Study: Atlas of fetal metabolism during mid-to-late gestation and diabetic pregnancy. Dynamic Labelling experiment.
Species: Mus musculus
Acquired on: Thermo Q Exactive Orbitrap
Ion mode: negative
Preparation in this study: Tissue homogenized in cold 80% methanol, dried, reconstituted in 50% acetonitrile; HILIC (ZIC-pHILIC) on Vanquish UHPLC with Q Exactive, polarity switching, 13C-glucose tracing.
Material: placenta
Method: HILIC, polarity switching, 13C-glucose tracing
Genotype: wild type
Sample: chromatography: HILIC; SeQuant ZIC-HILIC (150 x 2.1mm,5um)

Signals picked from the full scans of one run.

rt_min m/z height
5.60 336.898 1.1e5
5.60 377.141 1.1e5
5.60 128.070 1.0e5
5.60 81.044 5.7e4
5.60 125.034 5.4e4
5.60 249.007 4.8e4
5.60 392.030 4.5e4
5.60 286.188 3.3e4
5.60 327.159 3.1e4
5.60 380.904 2.5e4
5.60 275.935 2.3e4
5.60 395.089 2.0e4
5.60 297.916 1.9e4
5.60 141.074 1.9e4
5.60 250.036 1.9e4
5.60 171.040 1.9e4
5.60 217.071 1.8e4
5.60 277.931 1.6e4
5.60 281.902 1.6e4
5.60 314.886 1.4e4
5.60 181.086 1.4e4
5.60 379.908 1.3e4
5.60 439.875 1.2e4
5.60 99.924 1.2e4
5.60 116.078 1.2e4
5.66 187.096 2.0e5
5.66 276.931 8.7e4
5.66 290.088 5.8e4
5.66 258.182 4.8e4
5.66 358.879 4.2e4
5.66 279.098 4.1e4
5.66 259.920 3.8e4
5.66 312.010 3.7e4
5.66 194.067 3.7e4
5.66 214.107 3.4e4
5.66 343.062 3.3e4
5.66 335.901 2.8e4
5.66 272.018 2.3e4
5.66 204.912 2.1e4
5.66 124.987 2.0e4
5.66 380.185 1.7e4
5.66 392.167 1.7e4
5.66 261.067 1.6e4
5.66 357.883 1.5e4
5.66 156.954 1.4e4
5.66 255.039 1.3e4
5.71 207.050 1.1e5
5.71 338.108 6.1e4
5.71 152.001 4.9e4
5.71 127.002 3.9e4
5.71 192.086 3.6e4
5.71 179.034 2.7e4
5.71 140.977 2.5e4
5.71 292.891 2.4e4
5.71 202.071 2.2e4
5.71 411.088 1.9e4
5.71 234.921 1.8e4
5.77 194.905 1.7e5
5.77 272.883 4.0e4
5.77 167.053 2.7e4
5.77 195.905 2.7e4
5.77 154.958 1.8e4
5.77 227.056 1.6e4
5.77 240.054 1.3e4
5.82 216.098 1.8e5
5.82 208.992 1.3e5
5.82 433.193 1.2e5
5.82 286.970 7.6e4
5.82 251.100 7.4e4
5.82 376.117 7.3e4
5.82 325.143 5.3e4
5.82 224.012 5.0e4
5.82 132.065 4.3e4
5.82 258.074 4.1e4
5.82 172.013 3.7e4
5.82 108.028 3.6e4
5.82 114.050 2.7e4
5.82 125.899 2.5e4
5.82 207.996 2.5e4
5.82 316.879 1.5e4
5.82 91.030 1.4e4
5.87 206.066 2.2e5
5.87 151.060 2.2e5
5.87 149.044 1.2e5
5.87 304.066 8.8e4
5.87 333.011 4.9e4
5.87 493.171 4.5e4
5.87 178.071 3.3e4
5.87 211.083 2.9e4
5.87 227.103 2.9e4
5.87 340.042 2.5e4
5.87 245.029 2.4e4
5.87 134.893 2.2e4
5.87 464.034 2.0e4
5.87 417.179 2.0e4
5.87 177.039 2.0e4
5.93 175.071 2.1e5
5.93 246.056 1.3e5
5.93 210.931 7.7e4
5.93 196.064 7.5e4
